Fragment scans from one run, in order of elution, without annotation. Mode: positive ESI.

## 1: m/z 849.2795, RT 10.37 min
M/Z | 263.237 | 547.473 | 549.488 | 551.503 | 575.504 | 576.507 | 577.520 | 603.535
Rel. Int. | 23 | 45 | 98 | 468 | 999 | 34 | 54 | 75

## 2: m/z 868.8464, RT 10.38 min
M/Z | 262.253 | 264.273 | 368.393 | 392.393 | 518.486 | 523.472 | 571.465 | 612.606 | 614.625 | 866.097 | 868.844
Rel. Int. | 243 | 25 | 8 | 21 | 11 | 10 | 5 | 220 | 6 | 10 | 999

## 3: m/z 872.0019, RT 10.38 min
M/Z | 262.252 | 263.241 | 263.258 | 264.261 | 338.279 | 571.475 | 572.474 | 573.486 | 574.492 | 575.503 | 576.506 | 577.522 | 597.485 | 598.489 | 599.505 | 600.507 | 601.518 | 602.522 | 612.593 | 613.607 | 626.524 | 836.714 | 854.730 | 868.966
Rel. Int. | 30 | 27 | 23 | 21 | 25 | 41 | 97 | 538 | 999 | 120 | 251 | 26 | 108 | 224 | 203 | 537 | 58 | 103 | 27 | 29 | 31 | 42 | 473 | 28

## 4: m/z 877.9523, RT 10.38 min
M/Z | 263.238 | 264.240 | 265.249 | 575.500 | 576.506 | 577.511 | 578.516 | 579.525 | 580.528 | 601.516 | 602.522 | 603.525 | 604.528 | 605.542 | 606.544 | 842.757 | 860.768 | 875.008
Rel. Int. | 31 | 31 | 41 | 173 | 469 | 999 | 990 | 800 | 569 | 157 | 416 | 913 | 786 | 44 | 35 | 33 | 237 | 43

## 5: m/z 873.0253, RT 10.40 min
M/Z | 263.236 | 573.486 | 574.488 | 575.502 | 577.514 | 599.501 | 601.516 | 855.740 | 869.998
Rel. Int. | 36 | 188 | 41 | 999 | 58 | 623 | 185 | 280 | 21

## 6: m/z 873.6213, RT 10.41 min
M/Z | 239.240 | 263.243 | 264.241 | 337.269 | 525.460 | 551.503 | 573.482 | 574.497 | 575.502 | 576.504 | 577.518 | 578.527 | 599.501 | 600.507 | 601.517 | 602.518 | 604.525 | 838.732 | 856.743 | 857.750
Rel. Int. | 24 | 49 | 24 | 26 | 39 | 26 | 90 | 132 | 841 | 999 | 211 | 62 | 279 | 437 | 284 | 117 | 23 | 34 | 317 | 43

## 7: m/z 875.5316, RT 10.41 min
M/Z | 239.238 | 263.237 | 265.254 | 313.275 | 573.488 | 574.492 | 575.503 | 576.507 | 577.518 | 578.522 | 601.519 | 602.522 | 603.534 | 604.535 | 840.751 | 857.756 | 858.760 | 873.014
Rel. Int. | 22 | 48 | 32 | 24 | 31 | 29 | 891 | 864 | 848 | 805 | 909 | 999 | 44 | 59 | 26 | 61 | 161 | 29

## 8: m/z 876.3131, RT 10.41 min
M/Z | 263.237 | 265.253 | 313.277 | 574.493 | 575.503 | 576.506 | 577.518 | 578.522 | 601.519 | 602.523 | 603.533 | 604.537 | 840.750 | 858.760
Rel. Int. | 29 | 22 | 21 | 30 | 435 | 876 | 445 | 827 | 448 | 999 | 38 | 44 | 23 | 152

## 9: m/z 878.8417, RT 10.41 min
M/Z | 239.236 | 265.249 | 266.259 | 575.505 | 576.503 | 577.509 | 577.689 | 578.514 | 579.521 | 580.528 | 581.532 | 601.521 | 602.520 | 603.523 | 604.529 | 605.528 | 606.544 | 607.552 | 861.766 | 876.037
Rel. Int. | 20 | 37 | 36 | 85 | 236 | 573 | 23 | 999 | 879 | 567 | 277 | 75 | 232 | 497 | 759 | 485 | 51 | 29 | 210 | 22

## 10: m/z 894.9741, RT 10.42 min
M/Z | 262.254 | 264.269 | 368.388 | 392.389 | 544.515 | 597.482 | 599.500 | 612.607 | 614.620 | 879.734 | 892.038
Rel. Int. | 999 | 618 | 41 | 106 | 64 | 49 | 59 | 993 | 647 | 195 | 80

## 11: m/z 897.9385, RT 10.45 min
M/Z | 203.180 | 263.237 | 269.228 | 287.237 | 288.240 | 313.273 | 337.273 | 338.276 | 563.503 | 565.515 | 574.492 | 575.503 | 576.506 | 577.515 | 589.519 | 597.485 | 598.490 | 599.503 | 600.507 | 601.520 | 602.522 | 603.534 | 623.498 | 624.507 | 626.522 | 862.741 | 880.744 | 894.917
Rel. Int. | 38 | 33 | 36 | 46 | 28 | 38 | 51 | 30 | 83 | 62 | 24 | 511 | 746 | 43 | 70 | 52 | 102 | 528 | 999 | 63 | 121 | 70 | 84 | 214 | 36 | 46 | 624 | 42

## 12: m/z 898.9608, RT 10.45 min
M/Z | 263.237 | 313.259 | 551.502 | 575.503 | 576.506 | 577.514 | 599.503 | 600.506 | 601.517 | 603.532 | 625.517 | 863.741 | 881.757 | 895.930
Rel. Int. | 32 | 23 | 126 | 29 | 51 | 81 | 683 | 55 | 999 | 44 | 98 | 37 | 372 | 25

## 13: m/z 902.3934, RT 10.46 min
M/Z | 263.237 | 265.253 | 578.522 | 599.503 | 600.506 | 601.519 | 602.522 | 603.534 | 604.537 | 605.544 | 606.552 | 627.534 | 628.537 | 866.767 | 884.777 | 898.941
Rel. Int. | 33 | 22 | 38 | 192 | 392 | 477 | 911 | 520 | 999 | 40 | 34 | 27 | 62 | 43 | 301 | 23

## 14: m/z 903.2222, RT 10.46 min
M/Z | 263.236 | 264.241 | 265.252 | 577.513 | 578.522 | 579.525 | 599.501 | 600.506 | 601.512 | 602.521 | 603.526 | 604.537 | 605.540 | 606.550 | 607.556 | 628.538 | 629.538 | 867.770 | 885.780 | 899.948
Rel. Int. | 35 | 26 | 24 | 26 | 30 | 29 | 89 | 305 | 542 | 738 | 999 | 843 | 913 | 30 | 30 | 51 | 72 | 54 | 417 | 31

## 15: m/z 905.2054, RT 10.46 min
M/Z | 246.231 | 265.247 | 340.297 | 341.299 | 577.511 | 578.517 | 579.520 | 580.530 | 599.507 | 600.504 | 601.512 | 602.517 | 603.522 | 604.531 | 605.538 | 606.543 | 607.547 | 608.556 | 628.547 | 629.551 | 630.542 | 631.550 | 869.767 | 869.790 | 887.783 | 901.930 | 901.971 | 902.830
Rel. Int. | 22 | 41 | 20 | 23 | 23 | 24 | 27 | 26 | 25 | 113 | 245 | 466 | 728 | 999 | 986 | 683 | 359 | 45 | 22 | 37 | 42 | 38 | 23 | 21 | 443 | 30 | 23 | 22

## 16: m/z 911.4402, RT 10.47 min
M/Z | 578.516 | 599.506 | 601.518 | 603.529 | 621.482 | 623.499 | 625.516 | 628.537 | 892.790 | 902.882 | 905.754
Rel. Int. | 29 | 21 | 83 | 64 | 53 | 117 | 138 | 41 | 35 | 22 | 999

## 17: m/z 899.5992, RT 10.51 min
M/Z | 263.237 | 337.274 | 339.291 | 591.531 | 599.502 | 600.507 | 601.518 | 602.521 | 603.531 | 604.535 | 864.747 | 881.760 | 882.761 | 896.927
Rel. Int. | 40 | 20 | 20 | 20 | 430 | 670 | 738 | 999 | 25 | 32 | 45 | 46 | 456 | 25

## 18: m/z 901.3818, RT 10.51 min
M/Z | 263.238 | 265.252 | 339.291 | 551.503 | 577.520 | 579.535 | 599.501 | 600.506 | 601.517 | 602.521 | 603.529 | 604.538 | 605.549 | 627.533 | 628.541 | 865.755 | 882.761 | 883.768 | 884.776 | 899.790
Rel. Int. | 37 | 24 | 34 | 88 | 119 | 86 | 332 | 296 | 999 | 553 | 873 | 85 | 48 | 193 | 21 | 34 | 23 | 358 | 49 | 20

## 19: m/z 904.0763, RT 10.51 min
M/Z | 601.517 | 602.518 | 603.533 | 604.537 | 605.539 | 606.546 | 621.485 | 623.501 | 630.546 | 886.781 | 900.868
Rel. Int. | 70 | 82 | 523 | 999 | 82 | 73 | 31 | 60 | 22 | 110 | 22

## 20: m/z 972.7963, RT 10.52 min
M/Z | 88.084 | 114.093 | 203.178 | 265.254 | 339.298 | 444.385 | 577.520 | 599.496 | 601.510 | 601.555 | 602.525 | 603.532 | 604.533 | 605.569 | 621.494 | 623.492 | 623.518 | 623.548 | 625.517 | 627.545 | 651.534 | 673.504 | 675.520 | 903.735 | 955.760 | 955.790 | 972.796
Rel. Int. | 22 | 14 | 14 | 31 | 39 | 45 | 120 | 23 | 111 | 17 | 29 | 328 | 382 | 23 | 41 | 67 | 24 | 18 | 111 | 76 | 79 | 18 | 12 | 611 | 15 | 77 | 999

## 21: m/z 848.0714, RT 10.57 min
M/Z | 123.120 | 263.236 | 264.242 | 312.265 | 314.276 | 524.479 | 547.472 | 548.476 | 549.487 | 550.491 | 551.505 | 552.494 | 565.508 | 573.489 | 574.493 | 575.500 | 576.504 | 577.515 | 591.542 | 600.505 | 601.518 | 601.936 | 602.519 | 604.542 | 812.750 | 829.705 | 830.731 | 830.766
Rel. Int. | 41 | 87 | 71 | 32 | 32 | 41 | 407 | 779 | 563 | 999 | 66 | 59 | 53 | 221 | 504 | 388 | 457 | 113 | 58 | 36 | 392 | 29 | 927 | 37 | 47 | 43 | 123 | 47

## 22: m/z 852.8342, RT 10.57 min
M/Z | 550.490 | 551.499 | 552.506 | 553.509 | 577.519 | 578.521 | 579.525 | 606.552 | 607.554 | 835.763
Rel. Int. | 53 | 195 | 416 | 420 | 242 | 861 | 999 | 34 | 47 | 22

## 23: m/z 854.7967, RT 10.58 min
M/Z | 266.256 | 550.487 | 551.504 | 551.535 | 552.506 | 553.507 | 554.510 | 555.509 | 555.551 | 577.519 | 578.523 | 579.524 | 580.529 | 580.913 | 581.534 | 598.489 | 607.550 | 608.589 | 609.569 | 852.780 | 854.797
Rel. Int. | 14 | 37 | 94 | 15 | 214 | 296 | 190 | 119 | 15 | 107 | 306 | 618 | 553 | 15 | 298 | 16 | 99 | 21 | 42 | 31 | 999

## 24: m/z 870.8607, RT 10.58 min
M/Z | 263.242 | 264.268 | 368.391 | 392.389 | 520.514 | 549.478 | 573.489 | 575.501 | 586.586 | 597.486 | 599.506 | 601.523 | 614.621 | 632.637 | 835.722 | 853.708 | 853.734 | 855.740 | 868.140 | 870.864
Rel. Int. | 8 | 208 | 5 | 19 | 5 | 5 | 149 | 23 | 6 | 29 | 99 | 9 | 209 | 7 | 5 | 7 | 45 | 16 | 10 | 999

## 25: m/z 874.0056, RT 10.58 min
M/Z | 263.237 | 313.274 | 314.275 | 551.501 | 552.505 | 573.490 | 574.492 | 575.502 | 576.505 | 577.518 | 578.524 | 599.501 | 600.505 | 601.517 | 602.523 | 838.730 | 856.746 | 870.996
Rel. Int. | 27 | 33 | 27 | 99 | 170 | 88 | 156 | 527 | 999 | 44 | 46 | 310 | 750 | 75 | 132 | 25 | 389 | 29

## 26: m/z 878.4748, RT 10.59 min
M/Z | 239.238 | 265.252 | 575.502 | 576.506 | 577.517 | 578.522 | 579.529 | 580.537 | 581.540 | 603.533 | 604.538 | 605.540 | 606.551 | 860.778 | 876.796
Rel. Int. | 20 | 40 | 226 | 312 | 626 | 999 | 373 | 263 | 49 | 470 | 857 | 223 | 26 | 37 | 51

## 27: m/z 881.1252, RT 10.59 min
M/Z | 265.249 | 576.504 | 576.696 | 577.510 | 578.517 | 579.522 | 580.528 | 581.531 | 582.544 | 583.548 | 603.535 | 604.537 | 604.636 | 605.539 | 606.543 | 607.545 | 863.786 | 877.991 | 878.013
Rel. Int. | 25 | 119 | 21 | 332 | 654 | 961 | 999 | 755 | 242 | 151 | 42 | 219 | 25 | 540 | 890 | 588 | 80 | 22 | 26

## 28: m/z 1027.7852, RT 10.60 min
M/Z | 116.971 | 195.037 | 653.540 | 957.793 | 967.771 | 1027.780
Rel. Int. | 109 | 999 | 56 | 186 | 34 | 517

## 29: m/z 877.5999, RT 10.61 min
M/Z | 263.237 | 265.253 | 575.503 | 576.506 | 577.518 | 578.522 | 579.533 | 580.536 | 603.533 | 604.538 | 605.547 | 606.551 | 860.774 | 875.020
Rel. Int. | 24 | 24 | 334 | 513 | 625 | 891 | 307 | 423 | 618 | 999 | 21 | 28 | 49 | 28

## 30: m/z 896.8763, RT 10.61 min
M/Z | 262.253 | 263.238 | 264.269 | 392.389 | 575.504 | 576.508 | 577.518 | 578.520 | 597.486 | 599.503 | 601.519 | 603.532 | 604.535 | 612.606 | 614.622 | 623.508 | 640.637 | 879.742 | 896.877
Rel. Int. | 128 | 17 | 119 | 17 | 56 | 16 | 15 | 26 | 35 | 697 | 45 | 18 | 39 | 117 | 117 | 15 | 21 | 201 | 999

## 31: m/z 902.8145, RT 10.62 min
M/Z | 245.226 | 247.242 | 263.237 | 265.252 | 267.268 | 319.263 | 339.289 | 341.305 | 575.501 | 577.516 | 599.614 | 601.515 | 602.547 | 603.530 | 604.352 | 604.574 | 604.794 | 604.937 | 604.961 | 605.153 | 605.341 | 605.545 | 606.629 | 629.547 | 867.777 | 885.786 | 899.951 | 902.812
Rel. Int. | 36 | 33 | 114 | 95 | 31 | 26 | 90 | 64 | 172 | 92 | 28 | 999 | 118 | 959 | 72 | 156 | 92 | 55 | 31 | 65 | 48 | 236 | 27 | 244 | 90 | 474 | 84 | 516

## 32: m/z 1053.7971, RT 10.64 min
M/Z | 116.969 | 195.037 | 196.039 | 731.493 | 1053.794
Rel. Int. | 78 | 999 | 75 | 20 | 836

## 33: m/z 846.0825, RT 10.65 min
M/Z | 81.073 | 212.214 | 263.237 | 264.241 | 320.266 | 338.273 | 523.476 | 524.473 | 545.449 | 546.453 | 547.468 | 547.513 | 548.473 | 550.502 | 551.506 | 573.476 | 574.496 | 576.505 | 578.518 | 589.480 | 599.507 | 600.504 | 600.534 | 601.503 | 602.514 | 810.691 | 810.708 | 828.714
Rel. Int. | 22 | 33 | 24 | 25 | 31 | 23 | 63 | 37 | 88 | 137 | 511 | 39 | 999 | 46 | 32 | 59 | 95 | 47 | 27 | 39 | 247 | 612 | 79 | 42 | 56 | 33 | 26 | 320

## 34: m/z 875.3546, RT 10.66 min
M/Z | 239.237 | 263.238 | 265.253 | 313.274 | 573.486 | 575.502 | 576.506 | 577.517 | 578.521 | 601.518 | 602.521 | 603.531 | 857.756
Rel. Int. | 20 | 40 | 30 | 23 | 21 | 977 | 63 | 912 | 59 | 999 | 70 | 62 | 115

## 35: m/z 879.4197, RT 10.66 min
M/Z | 161.131 | 239.240 | 263.232 | 265.254 | 337.271 | 339.286 | 575.500 | 576.500 | 576.529 | 577.512 | 578.519 | 579.523 | 580.535 | 581.532 | 581.555 | 582.525 | 597.479 | 601.514 | 602.535 | 603.529 | 604.537 | 605.541 | 606.542 | 607.440 | 607.579 | 623.480 | 861.769 | 877.791
Rel. Int. | 28 | 32 | 48 | 76 | 27 | 65 | 586 | 293 | 61 | 971 | 974 | 999 | 428 | 237 | 84 | 36 | 117 | 447 | 64 | 306 | 619 | 838 | 143 | 28 | 74 | 73 | 93 | 83

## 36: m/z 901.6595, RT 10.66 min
M/Z | 263.237 | 265.253 | 339.290 | 599.503 | 600.505 | 601.517 | 602.521 | 603.533 | 604.536 | 628.536 | 866.765 | 883.773 | 884.776 | 898.938
Rel. Int. | 40 | 40 | 36 | 96 | 158 | 900 | 999 | 620 | 726 | 22 | 50 | 34 | 357 | 44

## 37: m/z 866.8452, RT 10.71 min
M/Z | 550.492 | 551.504 | 552.503 | 553.503 | 563.496 | 564.508 | 565.516 | 566.520 | 567.525 | 569.523 | 577.521 | 578.519 | 579.523 | 580.539 | 581.537 | 591.532 | 592.536 | 593.542 | 595.556 | 605.549 | 606.556 | 607.554 | 620.566 | 621.575 | 864.096
Rel. Int. | 43 | 296 | 96 | 83 | 98 | 227 | 426 | 547 | 518 | 29 | 165 | 373 | 458 | 48 | 46 | 271 | 624 | 999 | 38 | 62 | 146 | 124 | 24 | 32 | 31

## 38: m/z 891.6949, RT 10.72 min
M/Z | 263.238 | 265.254 | 575.502 | 576.507 | 577.518 | 578.522 | 589.518 | 590.523 | 591.534 | 592.538 | 593.549 | 594.553 | 603.534 | 604.538 | 605.548 | 606.551 | 617.550 | 618.553 | 632.572 | 874.790 | 888.983
Rel. Int. | 21 | 23 | 123 | 197 | 174 | 252 | 230 | 379 | 604 | 999 | 272 | 411 | 421 | 724 | 61 | 89 | 253 | 460 | 21 | 72 | 36

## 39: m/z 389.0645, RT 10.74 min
M/Z | 116.969 | 134.979 | 152.989 | 195.036 | 371.054 | 389.064
Rel. Int. | 372 | 46 | 24 | 999 | 170 | 53

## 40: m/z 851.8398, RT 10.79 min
M/Z | 549.488 | 550.490 | 551.503 | 552.506 | 577.518 | 578.522 | 606.553
Rel. Int. | 27 | 49 | 263 | 462 | 522 | 999 | 41

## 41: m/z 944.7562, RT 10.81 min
M/Z | 59.064 | 277.218 | 337.276 | 491.377 | 515.407 | 594.557 | 595.558 | 599.501 | 600.502 | 601.511 | 603.532 | 613.480 | 629.469 | 629.550 | 643.553 | 644.574 | 645.581 | 646.585 | 647.586 | 656.567 | 769.591 | 779.618 | 875.715 | 893.720 | 909.802 | 926.922 | 927.826 | 941.908
Rel. Int. | 295 | 123 | 120 | 263 | 132 | 131 | 186 | 978 | 326 | 426 | 199 | 999 | 246 | 210 | 106 | 146 | 330 | 370 | 536 | 106 | 244 | 226 | 228 | 597 | 132 | 112 | 506 | 108

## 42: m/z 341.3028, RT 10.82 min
M/Z | 57.071 | 57.075 | 71.087 | 71.096 | 83.094 | 84.083 | 85.109 | 137.136 | 152.062 | 165.069 | 259.068 | 267.292 | 285.283 | 341.306
Rel. Int. | 10 | 47 | 12 | 12 | 47 | 19 | 35 | 36 | 8 | 9 | 130 | 34 | 35 | 999

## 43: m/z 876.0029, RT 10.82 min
M/Z | 263.237 | 265.253 | 574.493 | 575.503 | 576.507 | 577.518 | 578.521 | 601.519 | 602.522 | 603.532 | 604.537 | 840.748 | 858.760 | 873.014
Rel. Int. | 34 | 22 | 21 | 503 | 937 | 491 | 824 | 485 | 999 | 46 | 92 | 34 | 192 | 29

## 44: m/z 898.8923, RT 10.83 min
M/Z | 263.237 | 339.290 | 575.501 | 577.516 | 599.502 | 600.506 | 601.517 | 603.533 | 863.746 | 881.757 | 895.927
Rel. Int. | 34 | 21 | 25 | 57 | 684 | 49 | 999 | 62 | 33 | 368 | 22

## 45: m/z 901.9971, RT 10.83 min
M/Z | 263.236 | 265.252 | 339.288 | 599.501 | 600.506 | 601.517 | 602.521 | 603.532 | 604.536 | 628.534 | 866.763 | 884.775 | 898.941
Rel. Int. | 22 | 25 | 22 | 54 | 101 | 598 | 999 | 399 | 645 | 20 | 39 | 262 | 28

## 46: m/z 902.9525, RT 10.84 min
M/Z | 263.237 | 265.253 | 339.290 | 341.305 | 575.502 | 577.517 | 601.517 | 602.524 | 603.532 | 604.003 | 604.571 | 604.789 | 604.942 | 605.160 | 605.546 | 629.548 | 867.777 | 885.787 | 899.952
Rel. Int. | 52 | 58 | 44 | 29 | 74 | 43 | 751 | 107 | 999 | 132 | 133 | 20 | 30 | 26 | 513 | 114 | 44 | 258 | 51

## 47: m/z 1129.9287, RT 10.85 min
M/Z | 575.501 | 576.497 | 603.526 | 604.529 | 605.544 | 627.529 | 830.720 | 832.732 | 849.676 | 849.698 | 873.684 | 873.710 | 875.702 | 901.724 | 909.782 | 935.804 | 1126.344 | 1129.932
Rel. Int. | 6 | 8 | 14 | 8 | 6 | 7 | 5 | 5 | 5 | 10 | 7 | 6 | 7 | 5 | 130 | 131 | 5 | 999

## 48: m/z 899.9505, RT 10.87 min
M/Z | 263.237 | 339.289 | 577.518 | 578.521 | 599.502 | 600.506 | 601.517 | 602.520 | 603.533 | 604.535 | 626.523 | 864.749 | 882.761 | 896.931
Rel. Int. | 38 | 25 | 26 | 38 | 414 | 724 | 642 | 999 | 33 | 52 | 23 | 58 | 568 | 41

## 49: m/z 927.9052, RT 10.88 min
M/Z | 339.289 | 577.517 | 578.521 | 579.532 | 580.539 | 591.534 | 599.503 | 600.505 | 601.521 | 602.521 | 603.532 | 604.539 | 605.548 | 606.549 | 617.548 | 619.563 | 621.576 | 625.520 | 626.523 | 627.534 | 628.538 | 629.548 | 630.553 | 631.565 | 653.552 | 654.555 | 892.780 | 910.794
Rel. Int. | 61 | 192 | 332 | 79 | 150 | 80 | 181 | 316 | 258 | 392 | 422 | 301 | 286 | 329 | 152 | 364 | 62 | 107 | 194 | 453 | 956 | 480 | 877 | 107 | 162 | 365 | 102 | 999

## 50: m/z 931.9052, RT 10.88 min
M/Z | 263.238 | 265.253 | 573.485 | 574.490 | 575.503 | 576.507 | 601.518 | 602.522 | 603.534 | 604.537 | 605.549 | 606.553 | 607.566 | 608.569 | 629.550 | 630.554 | 631.566 | 632.569 | 633.582 | 634.585 | 657.580 | 658.584 | 660.599 | 896.813 | 914.825 | 928.889
Rel. Int. | 43 | 22 | 21 | 31 | 21 | 38 | 528 | 827 | 245 | 411 | 87 | 160 | 25 | 39 | 230 | 448 | 603 | 999 | 529 | 887 | 32 | 78 | 31 | 52 | 301 | 71

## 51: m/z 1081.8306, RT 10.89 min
M/Z | 195.037 | 263.242 | 265.256 | 369.332 | 575.503 | 577.513 | 597.591 | 599.503 | 601.521 | 603.533 | 605.545 | 607.561 | 627.518 | 627.539 | 629.551 | 631.573 | 633.574 | 655.565 | 657.581 | 659.596 | 661.618 | 683.625 | 853.730 | 887.762 | 923.806 | 939.839 | 1078.461 | 1081.827
Rel. Int. | 354 | 39 | 37 | 37 | 71 | 53 | 34 | 543 | 312 | 119 | 96 | 35 | 41 | 66 | 161 | 74 | 61 | 232 | 359 | 999 | 74 | 41 | 37 | 81 | 48 | 141 | 48 | 599

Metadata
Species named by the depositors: Homo sapiens/Rattus norvegicus
Sample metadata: method: QTOF positive mode
Project: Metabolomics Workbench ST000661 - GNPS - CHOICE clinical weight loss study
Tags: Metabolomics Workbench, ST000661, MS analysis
